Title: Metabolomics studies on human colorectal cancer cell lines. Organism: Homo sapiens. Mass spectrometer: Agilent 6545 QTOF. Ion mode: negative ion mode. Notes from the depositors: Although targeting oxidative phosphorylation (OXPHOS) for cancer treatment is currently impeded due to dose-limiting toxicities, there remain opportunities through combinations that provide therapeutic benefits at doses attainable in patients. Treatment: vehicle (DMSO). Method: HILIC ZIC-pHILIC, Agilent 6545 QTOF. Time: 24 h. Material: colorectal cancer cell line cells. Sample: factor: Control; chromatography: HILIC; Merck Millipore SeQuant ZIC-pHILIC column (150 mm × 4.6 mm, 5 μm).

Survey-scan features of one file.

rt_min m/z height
6.38 394.998 3.8e3
6.39 240.161 1.9e3
6.42 109.002 2.7e3
6.42 848.633 2.5e3
6.42 109.934 2.0e3
6.43 281.003 3.8e3
6.43 391.093 2.3e3
6.43 760.514 2.3e3
6.43 373.103 2.0e3
6.45 746.548 2.1e3
6.51 434.099 5.3e3
6.51 233.039 2.4e3
6.51 240.162 2.3e3
6.52 357.931 2.0e3
6.52 834.599 2.0e3
6.53 716.552 2.5e3
6.54 265.148 2.2e3
6.55 848.633 2.2e3
6.56 352.098 8.2e3
6.57 419.078 1.9e3
6.58 480.970 2.3e3
6.61 120.053 5.4e3
6.61 471.965 4.6e3
6.62 874.668 2.7e3
6.63 603.988 3.0e3
6.63 295.002 2.3e3
6.64 183.012 2.0e3
6.64 354.069 1.9e3
6.65 283.283 6.6e3
6.65 434.123 2.7e3
6.65 109.934 2.0e3
6.66 788.544 4.0e3
6.66 109.001 2.3e3
6.66 380.998 2.3e3
6.69 76.981 2.2e3
6.70 325.205 6.6e3
6.71 793.570 2.2e3
6.72 331.001 2.4e3
6.74 861.548 2.2e3
6.75 255.252 5.8e3
6.75 498.978 3.5e3
6.75 764.553 2.7e3
6.75 998.016 2.4e3
6.76 416.111 4.1e3
6.78 435.105 7.7e3
6.78 135.985 5.7e3
6.78 250.978 2.9e3
6.79 247.458 4.6e3
6.80 297.172 3.5e3
6.81 434.123 3.0e3
6.82 444.995 4.5e3
6.82 494.994 3.5e3
6.82 594.990 3.2e3
6.83 293.196 3.7e3
6.84 471.967 5.4e3
6.84 344.999 3.8e3
6.84 606.849 2.4e3
6.84 98.956 1.9e3
6.87 108.998 2.3e3
6.88 416.089 8.4e3
6.88 130.993 6.8e3
6.88 108.020 3.2e3
6.88 364.893 2.6e3
6.89 247.454 5.2e3
6.89 394.997 4.2e3
6.89 281.002 3.8e3
6.89 436.110 2.0e3
6.90 240.160 2.4e3
6.91 245.004 4.1e3
6.91 644.986 2.6e3
6.91 764.553 2.5e3
6.93 326.187 4.0e3
6.93 138.019 3.3e3
6.93 326.208 2.4e3
6.93 295.003 2.3e3
6.93 340.203 2.2e3
6.93 132.937 1.9e3
6.95 807.991 3.4e3
6.95 604.849 2.6e3
6.95 252.033 2.1e3
6.95 99.045 2.1e3
6.95 235.007 2.1e3
6.96 544.966 7.8e3
6.96 233.039 2.3e3
6.97 435.105 7.3e3
6.97 544.991 3.7e3
6.97 599.156 3.2e3
6.98 380.976 3.9e3
6.98 430.973 2.6e3
6.99 294.982 5.0e3
6.99 199.007 2.6e3
7.00 325.205 7.5e3
7.00 195.005 4.3e3
7.02 165.000 3.8e3
7.02 94.005 3.6e3
7.02 141.924 3.0e3
7.02 380.999 2.3e3
7.04 331.001 3.1e3
7.04 118.016 2.0e3
7.05 498.953 8.6e3
7.05 330.980 6.1e3
7.05 131.007 3.6e3
7.05 293.197 3.4e3
7.05 469.945 3.2e3
7.06 339.199 8.5e3
7.06 244.985 7.8e3
7.06 311.188 7.8e3
7.06 183.012 2.1e3
7.07 96.009 3.1e3
7.07 138.987 2.8e3
7.07 434.123 2.6e3
7.07 373.105 2.2e3
7.08 90.021 4.4e3
7.08 181.006 3.9e3
7.08 111.000 3.4e3
7.09 164.984 8.0e3
7.09 297.153 6.5e3
7.09 416.111 4.6e3
7.09 149.995 2.4e3
7.10 444.973 8.6e3
7.10 90.010 8.6e3
7.10 471.965 6.7e3
7.10 196.045 4.6e3
7.10 312.172 3.6e3
7.10 220.936 3.5e3
7.10 242.961 3.3e3
7.10 112.999 3.2e3
7.10 944.940 2.8e3
7.10 379.931 2.1e3
7.11 258.921 6.9e3
7.11 987.011 6.6e3
7.11 258.940 3.9e3
7.11 339.222 3.8e3
7.13 198.971 4.9e3
7.13 302.928 3.4e3
7.13 144.992 3.1e3
7.13 265.148 2.9e3
7.13 380.905 2.2e3
7.13 346.934 2.2e3
7.13 122.982 2.0e3
7.14 112.986 5.4e3
7.14 163.988 4.0e3
7.14 114.936 3.3e3
7.14 122.968 3.1e3
7.14 197.958 2.7e3
7.14 137.989 2.6e3
7.14 242.980 2.1e3
7.15 394.975 8.5e3
7.15 344.978 8.2e3
7.15 194.989 7.6e3
7.15 247.454 5.1e3
7.15 250.976 3.0e3
7.15 426.839 2.0e3
7.16 280.983 7.8e3
7.16 375.030 5.6e3
7.16 239.158 5.5e3
7.16 394.998 3.8e3
7.16 154.087 3.1e3
7.16 111.013 2.3e3
7.16 373.104 2.1e3
7.16 1044.932 2.0e3
7.17 371.081 8.9e3
7.17 115.076 8.6e3
7.17 241.144 8.4e3
7.17 180.989 6.8e3
7.17 83.050 5.8e3
7.17 388.989 4.4e3
7.17 694.958 4.2e3
7.17 281.003 4.1e3
7.17 260.128 4.1e3
7.17 115.040 4.0e3
7.17 115.090 3.7e3
7.17 156.021 3.6e3
7.17 155.072 3.6e3
7.17 291.147 3.4e3
7.17 300.142 3.2e3
7.17 66.020 3.2e3
7.17 290.990 3.1e3
7.17 729.086 3.1e3
7.17 397.198 3.1e3
7.17 228.160 3.0e3
7.17 147.043 2.9e3
7.17 375.054 2.7e3
7.17 235.188 2.5e3
7.17 344.149 2.3e3
7.17 321.102 2.1e3
7.17 87.020 2.0e3
7.18 214.162 9.3e3
7.18 156.996 8.8e3
7.18 243.158 8.8e3
7.18 187.061 8.6e3
7.18 143.021 8.6e3
7.18 157.051 8.4e3
7.18 289.151 7.6e3
7.18 171.066 7.5e3
7.18 203.092 7.3e3
7.18 227.146 7.3e3
7.18 1030.353 7.2e3
7.18 156.005 7.1e3
7.18 301.124 7.0e3
